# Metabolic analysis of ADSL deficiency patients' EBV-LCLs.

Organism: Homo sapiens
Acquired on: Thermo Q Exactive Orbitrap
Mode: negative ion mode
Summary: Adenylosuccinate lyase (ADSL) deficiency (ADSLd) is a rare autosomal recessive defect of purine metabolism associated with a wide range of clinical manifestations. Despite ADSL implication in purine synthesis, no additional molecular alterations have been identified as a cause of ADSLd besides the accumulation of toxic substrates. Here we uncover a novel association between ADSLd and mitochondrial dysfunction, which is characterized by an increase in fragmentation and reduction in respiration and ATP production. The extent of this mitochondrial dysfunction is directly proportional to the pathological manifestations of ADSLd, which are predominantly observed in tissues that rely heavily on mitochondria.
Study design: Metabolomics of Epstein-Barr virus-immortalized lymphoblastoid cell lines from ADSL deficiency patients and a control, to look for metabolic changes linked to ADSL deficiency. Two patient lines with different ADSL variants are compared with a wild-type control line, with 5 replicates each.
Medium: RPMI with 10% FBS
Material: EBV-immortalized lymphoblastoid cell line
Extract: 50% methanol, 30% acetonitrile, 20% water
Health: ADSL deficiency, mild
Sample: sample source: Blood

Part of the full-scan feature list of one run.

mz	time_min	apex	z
176.951	12.41	1.1e5	-
294.872	12.41	9.1e4	-
668.817	12.41	8.1e4	-
619.828	12.41	7.0e4	-
130.095	12.41	6.9e4	-
631.800	12.41	6.8e4	-
212.835	12.41	6.6e4	-
296.870	12.43	9.4e4	-
112.052	12.43	8.7e4	-
826.773	12.43	8.4e4	-
118.051	12.43	7.9e4	-
269.213	12.43	7.5e4	-
80.965	12.45	3.2e5	-
111.009	12.45	1.1e5	-
167.058	12.45	8.6e4	-
526.826	12.45	7.0e4	-
216.981	12.47	3.1e5	-
176.928	12.47	1.1e5	-
102.020	12.47	8.2e4	-
194.869	12.47	7.4e4	-
96.978	12.49	3.6e5	-
96.985	12.49	1.1e5	-
663.026	12.49	9.0e4	-
182.997	12.49	8.3e4	-
282.020	12.51	2.8e5	-
289.033	12.51	2.4e5	-
587.030	12.51	1.4e5	-
685.008	12.51	9.7e4	-
387.011	12.51	9.2e4	-
137.024	12.51	7.2e4	-
750.779	12.53	8.7e4	-
140.986	12.53	7.7e4	-
171.031	12.53	6.8e4	-
164.083	12.53	6.7e4	-
219.143	12.53	6.2e4	-
229.072	12.53	6.1e4	-
374.847	12.53	5.5e4	-
166.040	12.53	5.4e4	-
199.007	12.56	1.9e5	-
387.093	12.56	8.9e4	-
